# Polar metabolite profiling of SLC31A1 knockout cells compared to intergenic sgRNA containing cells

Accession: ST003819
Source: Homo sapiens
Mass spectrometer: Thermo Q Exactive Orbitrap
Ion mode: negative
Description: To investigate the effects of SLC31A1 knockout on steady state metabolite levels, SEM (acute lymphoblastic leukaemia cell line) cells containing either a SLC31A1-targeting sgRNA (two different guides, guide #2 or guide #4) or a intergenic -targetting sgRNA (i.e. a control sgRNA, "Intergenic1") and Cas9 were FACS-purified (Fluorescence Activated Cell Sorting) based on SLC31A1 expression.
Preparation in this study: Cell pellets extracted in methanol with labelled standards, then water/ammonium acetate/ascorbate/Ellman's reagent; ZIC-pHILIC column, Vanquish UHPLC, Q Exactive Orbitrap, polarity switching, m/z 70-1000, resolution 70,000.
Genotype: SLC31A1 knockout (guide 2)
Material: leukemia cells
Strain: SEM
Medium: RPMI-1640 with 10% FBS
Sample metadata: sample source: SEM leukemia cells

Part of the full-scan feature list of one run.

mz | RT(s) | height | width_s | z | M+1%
166.054 | 10 | 1.4e6 | 5 | - | -
135.030 | 15 | 4.1e5 | 5 | - | -
80.965 | 35 | 3.7e5 | 33 | - | -
135.030 | 43 | 3.8e5 | 27 | - | -
196.904 | 53 | 1.2e5 | 78 | - | -
152.989 | 54 | 1.6e5 | 54 | - | -
274.880 | 54 | 1.2e5 | 81 | - | -
139.007 | 55 | 1.1e5 | 37 | - | -
195.906 | 60 | 4.5e5 | 83 | - | -
123.009 | 64 | 9.7e4 | 96 | - | -
135.030 | 65 | 3.5e5 | 7 | - | -
117.929 | 69 | 1.0e5 | 84 | - | -
138.020 | 70 | 5.6e5 | 51 | - | -
135.030 | 70 | 3.6e5 | 10 | - | -
350.861 | 70 | 2.1e5 | 79 | - | -
116.929 | 73 | 9.0e5 | 82 | - | -
273.883 | 76 | 2.5e5 | 79 | 1 | 8
106.041 | 86 | 2.3e5 | 5 | - | -
132.057 | 86 | 1.7e5 | 5 | - | -
148.052 | 86 | 1.1e5 | 7 | - | -
122.036 | 86 | 9.6e4 | 6 | - | -
136.052 | 86 | 8.8e4 | 5 | - | -
821.538 | 90 | 8.6e4 | 7 | - | -
834.533 | 91 | 9.5e5 | 10 | 1 | 61
836.551 | 91 | 9.4e5 | 12 | 1 | 52
747.521 | 91 | 6.2e5 | 10 | - | -
786.535 | 91 | 5.6e5 | 14 | 1 | 40
861.556 | 91 | 4.5e5 | 10 | 1 | 51
810.534 | 91 | 3.7e5 | 12 | 1 | 44
98.398 | 91 | 3.0e5 | 10 | - | -
909.555 | 91 | 2.3e5 | 9 | 1 | 61
857.525 | 91 | 2.1e5 | 9 | 1 | 55
913.584 | 91 | 2.0e5 | 12 | 1 | 56
87.619 | 91 | 1.6e5 | 12 | - | -
819.523 | 91 | 1.6e5 | 8 | - | -
773.539 | 91 | 1.6e5 | 8 | - | -
98.509 | 91 | 1.5e5 | 9 | - | -
647.249 | 91 | 1.4e5 | 8 | - | -
717.301 | 91 | 1.0e5 | 8 | - | -
881.524 | 91 | 9.6e4 | 9 | - | -
98.396 | 91 | 9.6e4 | 8 | - | -
675.282 | 91 | 8.4e4 | 6 | - | -
883.540 | 92 | 1.1e6 | 10 | 1 | 53
534.302 | 92 | 1.0e6 | 10 | 1 | 29
748.534 | 92 | 7.4e5 | 21 | - | -
863.571 | 92 | 6.3e5 | 13 | 1 | 46
865.510 | 92 | 4.7e5 | 8 | 1 | 64
775.556 | 92 | 4.1e5 | 10 | - | -
760.519 | 92 | 3.9e5 | 14 | 1 | 44
911.570 | 92 | 3.4e5 | 9 | 1 | 52
812.550 | 92 | 3.1e5 | 14 | 1 | 57
393.769 | 92 | 2.7e5 | 9 | 2 | 44
777.569 | 92 | 1.5e5 | 12 | - | -
945.362 | 92 | 1.4e5 | 10 | 1 | 77
619.219 | 92 | 1.3e5 | 8 | - | -
507.369 | 92 | 1.2e5 | 7 | - | -
859.540 | 92 | 1.1e5 | 9 | - | -
833.523 | 92 | 8.9e4 | 7 | - | -
614.273 | 92 | 8.7e4 | 6 | - | -
328.286 | 93 | 1.4e6 | 8 | 1 | 27
434.309 | 93 | 1.1e6 | 9 | 1 | 27
764.529 | 93 | 8.9e5 | 18 | 1 | 53
456.274 | 93 | 5.5e5 | 10 | 1 | 29
284.296 | 93 | 3.9e5 | 7 | - | -
72.703 | 93 | 3.9e5 | 8 | - | -
668.283 | 93 | 3.3e5 | 8 | 1 | 28
406.278 | 93 | 2.7e5 | 9 | 1 | 26
162.982 | 93 | 2.7e5 | 8 | - | -
296.260 | 93 | 2.4e5 | 7 | - | -
488.256 | 93 | 1.8e5 | 8 | - | -
310.275 | 93 | 1.7e5 | 8 | - | -
670.299 | 93 | 1.5e5 | 8 | 1 | 49
516.288 | 93 | 1.5e5 | 6 | - | -
344.281 | 93 | 1.5e5 | 7 | - | -
112.985 | 93 | 1.4e5 | 9 | - | -
688.272 | 93 | 1.4e5 | 7 | 1 | 41
72.702 | 93 | 1.1e5 | 7 | - | -
162.978 | 93 | 1.0e5 | 6 | - | -
660.237 | 93 | 9.1e4 | 6 | - | -
652.290 | 93 | 8.9e4 | 6 | - | -
85.174 | 93 | 8.5e4 | 7 | - | -
282.280 | 94 | 1.2e6 | 9 | 1 | 18
697.295 | 94 | 6.6e5 | 8 | 1 | 38
473.282 | 94 | 6.2e5 | 9 | 1 | 35
300.291 | 94 | 3.6e5 | 7 | 1 | 23
326.270 | 94 | 3.3e5 | 9 | - | -
536.504 | 94 | 3.2e5 | 8 | 1 | 45
381.247 | 94 | 2.6e5 | 9 | 1 | 27
254.249 | 94 | 2.5e5 | 8 | - | -
300.255 | 94 | 2.0e5 | 9 | - | -
342.265 | 94 | 2.0e5 | 7 | - | -
395.263 | 94 | 1.9e5 | 8 | - | -
506.271 | 94 | 1.8e5 | 8 | 1 | 35
341.004 | 94 | 1.6e5 | 7 | - | -
590.287 | 94 | 1.6e5 | 8 | - | -
352.286 | 94 | 1.5e5 | 8 | - | -
720.501 | 94 | 1.5e5 | 10 | - | -
280.264 | 94 | 1.1e5 | 5 | - | -
500.300 | 94 | 1.1e5 | 7 | - | -
476.276 | 94 | 1.1e5 | 6 | - | -
359.015 | 94 | 1.1e5 | 7 | - | -
126.905 | 94 | 9.4e4 | 5 | - | -
868.577 | 95 | 1.1e6 | 17 | 1 | 56
722.517 | 95 | 7.2e5 | 22 | 1 | 51
894.591 | 95 | 4.8e5 | 20 | 1 | 58
749.538 | 95 | 3.5e5 | 22 | - | -
774.549 | 95 | 3.4e5 | 10 | - | -
298.275 | 95 | 3.1e5 | 8 | - | -
353.216 | 95 | 3.0e5 | 8 | - | -
165.041 | 95 | 3.0e5 | 13 | - | -
746.516 | 95 | 3.0e5 | 12 | - | -
223.028 | 95 | 2.1e5 | 8 | - | -
738.510 | 95 | 2.0e5 | 9 | - | -
762.514 | 95 | 1.8e5 | 8 | 1 | 53
239.060 | 95 | 1.8e5 | 13 | - | -
873.612 | 95 | 1.4e5 | 8 | - | -
807.565 | 95 | 1.3e5 | 7 | - | -
730.542 | 95 | 1.2e5 | 7 | - | -
728.563 | 95 | 1.1e5 | 8 | - | -
806.596 | 95 | 1.0e5 | 6 | - | -
827.568 | 95 | 9.6e4 | 5 | - | -
313.079 | 95 | 9.6e4 | 6 | - | -
646.617 | 95 | 8.6e4 | 7 | - | -
822.583 | 97 | 6.8e5 | 32 | 1 | 30
892.577 | 97 | 4.3e5 | 12 | 1 | 56
367.231 | 97 | 3.1e5 | 6 | - | -
778.578 | 97 | 1.7e5 | 12 | - | -
91.178 | 97 | 1.5e5 | 8 | - | -
816.544 | 97 | 1.3e5 | 6 | - | -
802.567 | 97 | 1.1e5 | 8 | - | -
187.098 | 97 | 1.1e5 | 9 | - | -
792.544 | 98 | 1.4e6 | 22 | 1 | 46
742.542 | 98 | 1.2e6 | 16 | 1 | 47
750.550 | 98 | 1.2e6 | 24 | 1 | 55
818.560 | 98 | 1.0e6 | 17 | 1 | 52
866.562 | 98 | 5.9e5 | 15 | 1 | 55
896.606 | 98 | 3.2e5 | 10 | - | -
861.619 | 98 | 2.3e5 | 7 | - | -
740.526 | 98 | 2.0e5 | 12 | - | -
870.592 | 99 | 1.2e6 | 20 | 1 | 43
842.562 | 99 | 7.2e5 | 16 | - | -
318.980 | 99 | 6.9e5 | 8 | - | -
686.425 | 99 | 6.1e5 | 7 | - | -
700.440 | 99 | 3.3e5 | 7 | 1 | 52
672.407 | 99 | 2.8e5 | 6 | - | -
337.185 | 99 | 2.6e5 | 5 | - | -
79.957 | 99 | 2.1e5 | 8 | - | -
79.956 | 99 | 1.3e5 | 6 | - | -
281.249 | 100 | 1.3e6 | 17 | 1 | 21
183.012 | 100 | 8.2e5 | 15 | - | -
277.145 | 100 | 2.2e5 | 3 | - | -
798.254 | 101 | 1.5e6 | 7 | 1 | 36
763.209 | 101 | 9.3e5 | 11 | - | -
323.169 | 101 | 8.6e5 | 13 | - | -
151.981 | 101 | 8.2e5 | 6 | - | -
265.148 | 101 | 6.9e5 | 15 | - | -
298.943 | 101 | 6.5e5 | 6 | - | -
153.991 | 101 | 6.3e5 | 13 | - | -
328.184 | 101 | 4.3e5 | 17 | - | -
135.029 | 101 | 3.4e5 | 13 | - | -
327.164 | 101 | 3.1e5 | 18 | - | -
763.566 | 102 | 1.2e6 | 19 | 1 | 54
295.137 | 102 | 9.5e5 | 13 | - | -
383.008 | 102 | 7.9e5 | 10 | - | -
844.578 | 102 | 6.0e5 | 17 | - | -
214.000 | 102 | 5.9e5 | 10 | - | -
312.973 | 102 | 5.8e5 | 6 | - | -
294.982 | 102 | 5.2e5 | 6 | - | -
283.137 | 102 | 5.2e5 | 11 | - | -
269.248 | 102 | 4.8e5 | 16 | - | -
388.061 | 102 | 4.5e5 | 10 | - | -
226.109 | 102 | 4.3e5 | 14 | - | -
164.018 | 102 | 3.8e5 | 14 | - | -
724.162 | 102 | 3.6e5 | 13 | - | -
225.930 | 102 | 3.5e5 | 11 | - | -
154.047 | 102 | 3.1e5 | 14 | - | -
279.233 | 102 | 2.9e5 | 15 | - | -
840.546 | 102 | 2.8e5 | 10 | - | -
106.995 | 102 | 2.5e5 | 16 | - | -
309.153 | 103 | 1.3e6 | 13 | 1 | 23
179.017 | 103 | 1.1e6 | 11 | - | -
150.014 | 103 | 8.9e5 | 9 | - | -
290.990 | 103 | 8.7e5 | 13 | - | -
94.753 | 103 | 8.3e5 | 13 | - | -
227.202 | 103 | 8.0e5 | 11 | - | -
94.226 | 103 | 7.8e5 | 5 | - | -
363.979 | 103 | 7.8e5 | 13 | - | -
135.986 | 103 | 7.3e5 | 14 | - | -
334.001 | 103 | 7.1e5 | 13 | - | -
152.985 | 103 | 5.6e5 | 14 | - | -
110.991 | 103 | 4.9e5 | 18 | - | -
230.994 | 103 | 4.8e5 | 10 | - | -
81.689 | 103 | 4.4e5 | 11 | - | -
325.149 | 103 | 3.8e5 | 11 | - | -
275.013 | 103 | 3.3e5 | 9 | - | -
834.589 | 103 | 3.2e5 | 16 | - | -
94.335 | 103 | 3.1e5 | 9 | - | -
81.688 | 103 | 3.1e5 | 13 | - | -
83.246 | 103 | 2.4e5 | 5 | - | -
449.151 | 103 | 2.2e5 | 9 | - | -
